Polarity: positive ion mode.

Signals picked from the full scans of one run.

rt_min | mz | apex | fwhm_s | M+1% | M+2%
2.68 | 302.929 | 2.8e3 | 14 | - | -
2.68 | 266.137 | 7.9e3 | 2 | 20 | -
2.68 | 257.979 | 5.5e3 | 2 | - | -
2.68 | 245.917 | 2.7e3 | 9 | - | -
2.69 | 377.146 | 1.6e4 | 2 | 21 | -
2.69 | 417.449 | 5.7e3 | 2 | 51 | -
2.69 | 446.237 | 5.5e3 | 2 | 58 | -
2.69 | 399.126 | 4.5e3 | 2 | - | -
2.69 | 417.701 | 4.2e3 | 3 | - | -
2.69 | 683.015 | 4.0e3 | 2 | 100 | -
2.69 | 556.264 | 3.6e3 | 3 | 83 | -
2.69 | 256.954 | 3.1e3 | 6 | - | -
2.69 | 814.915 | 2.9e3 | 2 | - | -
2.69 | 378.874 | 6.6e3 | 2 | 57 | -
2.69 | 336.194 | 4.6e3 | 3 | 29 | -
2.70 | 215.125 | 1.7e4 | 4 | - | -
2.70 | 147.091 | 1.6e4 | 4 | 13 | -
2.70 | 282.903 | 3.6e3 | 13 | - | -
2.70 | 319.167 | 2.8e3 | 2 | - | -
2.70 | 229.139 | 2.7e3 | 7 | - | -
2.70 | 185.113 | 7.2e3 | 3 | - | -
2.70 | 330.200 | 4.9e3 | 3 | - | -
2.70 | 207.123 | 3.8e3 | 3 | - | -
2.70 | 407.183 | 3.2e3 | 3 | - | -
2.71 | 541.286 | 4.0e3 | 2 | 75 | -
2.71 | 407.191 | 3.1e3 | 2 | - | -
2.71 | 272.933 | 8.7e3 | 10 | - | -
2.72 | 251.178 | 6.1e3 | 2 | - | -
2.72 | 450.247 | 5.7e3 | 2 | 45 | -
2.72 | 511.758 | 1.8e4 | 2 | - | -
2.72 | 301.154 | 1.7e4 | 2 | 18 | -
2.72 | 511.506 | 1.6e4 | 2 | 69 | -
2.72 | 681.671 | 8.7e3 | 2 | 108 | -
2.72 | 512.259 | 5.1e3 | 2 | - | -
2.72 | 521.245 | 4.3e3 | 2 | 34 | -
2.72 | 195.961 | 3.0e3 | 10 | - | -
2.72 | 430.267 | 2.9e3 | 2 | - | -
2.72 | 521.494 | 2.9e3 | 2 | - | -
2.72 | 364.187 | 2.9e3 | 7 | - | -
2.73 | 245.128 | 6.5e3 | 2 | - | -
2.73 | 323.104 | 3.8e3 | 2 | - | -
2.73 | 218.151 | 8.2e3 | 32 | - | -
2.73 | 622.799 | 5.0e3 | 2 | 65 | -
2.73 | 334.141 | 3.7e3 | 3 | - | -
2.73 | 145.005 | 2.6e3 | 14 | - | -
2.74 | 394.873 | 6.2e3 | 2 | 60 | -
2.74 | 271.141 | 3.0e3 | 2 | - | -
2.74 | 344.878 | 2.7e3 | 4 | - | -
2.75 | 447.562 | 4.8e3 | 2 | - | -
2.75 | 599.388 | 1.9e4 | 2 | 30 | -
2.75 | 415.252 | 1.7e4 | 3 | - | -
2.75 | 300.200 | 1.1e4 | 2 | 27 | -
2.75 | 453.208 | 5.2e3 | 2 | - | -
2.75 | 672.346 | 2.7e3 | 2 | - | -
2.76 | 360.237 | 5.0e3 | 3 | - | -
2.76 | 343.536 | 4.0e3 | 2 | 54 | -
2.76 | 596.645 | 3.8e3 | 4 | 27 | -
2.76 | 343.127 | 8.8e3 | 2 | - | -
2.76 | 218.977 | 4.8e3 | 3 | - | -
2.76 | 255.010 | 3.5e3 | 37 | - | -
2.76 | 597.797 | 3.1e3 | 3 | 62 | -
2.76 | 302.923 | 2.7e3 | 2 | - | -
2.77 | 389.735 | 6.0e3 | 2 | 40 | -
2.77 | 389.983 | 4.7e3 | 2 | - | -
2.78 | 255.942 | 1.4e4 | 13 | - | -
2.78 | 272.936 | 8.3e3 | 2 | - | -
2.78 | 416.198 | 4.7e3 | 2 | 44 | -
2.78 | 519.307 | 3.7e3 | 3 | 83 | -
2.78 | 596.985 | 3.4e3 | 4 | - | -
2.78 | 339.066 | 2.7e3 | 61 | - | -
2.78 | 255.945 | 1.4e4 | 11 | - | -
2.78 | 106.086 | 9.6e3 | 2 | - | -
2.78 | 327.074 | 7.8e3 | 2 | - | -
2.78 | 443.628 | 6.6e3 | 2 | - | -
2.78 | 455.162 | 6.1e3 | 2 | 21 | 39
2.78 | 443.425 | 5.4e3 | 2 | - | -
2.78 | 443.827 | 4.8e3 | 2 | - | -
2.78 | 329.072 | 4.0e3 | 2 | - | -
2.78 | 554.282 | 3.9e3 | 3 | 34 | -
2.78 | 502.266 | 2.8e3 | 2 | - | -
2.78 | 554.026 | 2.8e3 | 2 | - | -
2.79 | 451.216 | 4.1e3 | 2 | - | -
2.80 | 245.135 | 5.3e3 | 2 | - | -
2.80 | 213.137 | 9.9e3 | 2 | - | -
2.80 | 236.995 | 4.9e3 | 2 | - | -
2.80 | 446.248 | 4.2e3 | 2 | - | -
2.80 | 253.118 | 3.0e3 | 2 | - | -
2.81 | 305.151 | 1.4e4 | 3 | 52 | -
2.81 | 243.133 | 8.2e3 | 2 | - | -
2.81 | 278.024 | 3.2e3 | 11 | - | -
2.81 | 322.107 | 3.0e3 | 2 | - | -
2.81 | 249.918 | 2.7e3 | 6 | - | -
2.82 | 289.118 | 1.2e4 | 3 | 15 | -
2.82 | 232.930 | 6.7e3 | 4 | - | -
2.82 | 216.098 | 4.2e3 | 1 | - | -
2.82 | 578.305 | 2.9e3 | 2 | 98 | -
2.82 | 126.991 | 5.6e3 | 23 | - | -
2.82 | 218.974 | 5.2e3 | 4 | - | -
2.83 | 498.948 | 5.3e3 | 2 | - | -
2.83 | 340.165 | 3.8e3 | 2 | - | -
